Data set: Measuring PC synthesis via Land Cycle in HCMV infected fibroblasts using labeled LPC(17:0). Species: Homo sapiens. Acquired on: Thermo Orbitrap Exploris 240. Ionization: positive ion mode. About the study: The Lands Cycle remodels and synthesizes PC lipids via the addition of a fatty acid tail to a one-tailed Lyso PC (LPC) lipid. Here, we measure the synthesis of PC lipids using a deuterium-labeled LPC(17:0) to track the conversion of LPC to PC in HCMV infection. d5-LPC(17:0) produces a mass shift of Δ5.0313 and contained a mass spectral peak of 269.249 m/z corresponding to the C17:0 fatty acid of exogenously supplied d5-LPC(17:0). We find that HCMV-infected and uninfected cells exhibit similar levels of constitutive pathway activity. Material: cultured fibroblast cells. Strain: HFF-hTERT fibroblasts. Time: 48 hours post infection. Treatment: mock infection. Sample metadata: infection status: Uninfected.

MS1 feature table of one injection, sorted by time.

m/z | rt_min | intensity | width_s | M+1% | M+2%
608.4652 | 6.42 | 1.4e5 | 11 | 41 | -
926.5753 | 6.42 | 1.2e5 | 5 | 76 | -
821.5301 | 6.42 | 1.1e5 | 9 | 52 | -
708.4891 | 6.42 | 1.1e5 | 4 | - | -
847.5318 | 6.42 | 9.3e4 | 4 | - | -
455.3133 | 6.42 | 6.2e4 | 18 | - | -
845.5137 | 6.43 | 3.3e5 | 6 | 46 | -
563.5034 | 6.43 | 3.2e5 | 6 | 42 | -
823.5325 | 6.43 | 1.8e5 | 6 | 59 | -
869.5143 | 6.43 | 1.7e5 | 4 | 54 | -
816.5752 | 6.43 | 1.5e5 | 10 | 60 | -
588.5093 | 6.43 | 8.7e4 | 13 | - | -
708.5408 | 6.43 | 8.6e4 | 9 | - | -
453.3836 | 6.43 | 7.4e4 | 4 | - | -
497.3816 | 6.43 | 6.6e4 | 53 | - | -
713.4933 | 6.43 | 5.3e4 | 8 | - | -
755.6160 | 6.44 | 3.4e5 | 4 | 54 | -
840.5585 | 6.44 | 3.2e5 | 6 | - | -
604.5412 | 6.44 | 1.4e5 | 4 | 39 | -
804.5748 | 6.44 | 1.0e5 | 5 | 59 | -
867.4957 | 6.44 | 1.0e5 | 6 | - | -
854.6932 | 6.44 | 7.1e4 | 3 | - | -
739.5671 | 6.44 | 5.4e4 | 4 | - | -
831.5128 | 6.44 | 5.2e4 | 8 | - | -
340.3574 | 6.45 | 6.4e5 | 7 | 28 | -
907.5306 | 6.45 | 5.2e5 | 4 | 57 | 17
700.4891 | 6.45 | 4.0e5 | 8 | - | -
625.5191 | 6.45 | 2.4e5 | 5 | 55 | -
885.5489 | 6.45 | 2.3e5 | 5 | 56 | 20
929.5128 | 6.45 | 1.9e5 | 4 | 69 | -
809.5309 | 6.45 | 9.7e4 | 8 | - | -
674.4762 | 6.45 | 8.2e4 | 11 | - | -
753.5260 | 6.45 | 6.9e4 | 6 | - | -
363.1568 | 6.45 | 6.8e4 | 40 | - | -
756.4798 | 6.45 | 6.4e4 | 11 | - | -
1195.7675 | 6.45 | 6.1e4 | 3 | - | -
735.5000 | 6.45 | 5.9e4 | 13 | - | -
695.5387 | 6.46 | 2.5e5 | 13 | - | -
634.4809 | 6.46 | 1.9e5 | 8 | 42 | -
433.3313 | 6.46 | 1.7e5 | 14 | 33 | -
681.5162 | 6.46 | 1.7e5 | 6 | - | -
413.2785 | 6.46 | 6.4e4 | 7 | - | -
765.5420 | 6.46 | 6.2e4 | 5 | - | -
535.4550 | 6.46 | 6.2e4 | 11 | - | -
421.3654 | 6.47 | 1.1e5 | 4 | - | -
399.3832 | 6.47 | 7.3e4 | 3 | - | -
791.5293 | 6.47 | 5.4e4 | 7 | - | -
819.5131 | 6.48 | 3.4e5 | 4 | 49 | -
723.5404 | 6.48 | 3.4e5 | 8 | 51 | -
437.3602 | 6.48 | 1.4e5 | 4 | - | -
768.4772 | 6.48 | 8.9e4 | 8 | - | -
738.5641 | 6.48 | 8.8e4 | 7 | - | -
415.3783 | 6.48 | 8.2e4 | 3 | - | -
524.4675 | 6.48 | 6.9e4 | 4 | - | -
273.0910 | 6.48 | 6.4e4 | 4 | - | -
552.1604 | 6.48 | 6.2e4 | 6 | - | -
781.5415 | 6.48 | 5.4e4 | 14 | - | -
339.2894 | 6.49 | 4.9e5 | 10 | 25 | -
775.5472 | 6.49 | 4.4e5 | 8 | 52 | 14
734.4968 | 6.49 | 1.2e5 | 16 | - | -
887.4984 | 6.49 | 1.0e5 | 6 | - | -
397.3679 | 6.49 | 1.0e5 | 4 | - | -
876.6680 | 6.49 | 8.3e4 | 6 | 63 | -
813.4985 | 6.49 | 5.7e4 | 4 | - | -
959.7506 | 6.50 | 3.5e5 | 4 | 63 | 29
849.5490 | 6.50 | 3.2e5 | 9 | 61 | 24
893.5127 | 6.50 | 2.8e5 | 6 | 38 | -
554.5145 | 6.50 | 1.3e5 | 6 | 50 | -
950.6695 | 6.50 | 7.7e4 | 10 | - | -
782.6148 | 6.50 | 7.3e4 | 8 | - | -
761.5509 | 6.50 | 7.2e4 | 12 | - | -
558.4213 | 6.50 | 6.4e4 | 4 | - | -
366.3731 | 6.52 | 5.9e5 | 5 | 26 | -
589.5190 | 6.52 | 4.8e5 | 9 | 47 | 14
534.4518 | 6.52 | 1.3e5 | 13 | - | -
467.4934 | 6.52 | 7.9e4 | 5 | - | -
755.5943 | 6.52 | 6.4e4 | 6 | - | -
871.5308 | 6.53 | 6.5e5 | 7 | 53 | -
1048.6753 | 6.53 | 6.3e5 | 4 | 58 | 17
662.4763 | 6.53 | 2.7e5 | 6 | 54 | -
885.6463 | 6.53 | 1.7e5 | 4 | 74 | -
1265.7703 | 6.53 | 1.5e5 | 4 | 66 | -
696.5415 | 6.53 | 1.3e5 | 14 | - | -
1243.7876 | 6.53 | 1.2e5 | 4 | - | -
1043.7198 | 6.53 | 1.1e5 | 4 | 51 | -
637.5194 | 6.53 | 9.0e4 | 4 | - | -
933.5462 | 6.53 | 9.0e4 | 5 | - | -
765.6160 | 6.53 | 7.1e4 | 16 | - | -
911.4984 | 6.53 | 6.1e4 | 6 | - | -
1092.6839 | 6.53 | 5.9e4 | 3 | - | -
503.3560 | 6.53 | 5.4e4 | 15 | - | -
827.5555 | 6.53 | 5.4e4 | 6 | - | -
699.5412 | 6.54 | 6.5e5 | 6 | 41 | -
801.5525 | 6.54 | 4.3e5 | 4 | 51 | 21
914.5750 | 6.54 | 3.0e5 | 5 | 56 | -
640.5872 | 6.54 | 2.0e5 | 6 | 52 | -
928.5900 | 6.54 | 1.3e5 | 9 | 64 | -
871.6058 | 6.54 | 1.0e5 | 8 | - | -
684.4576 | 6.54 | 9.8e4 | 7 | 38 | -
769.6111 | 6.54 | 9.3e4 | 7 | - | -
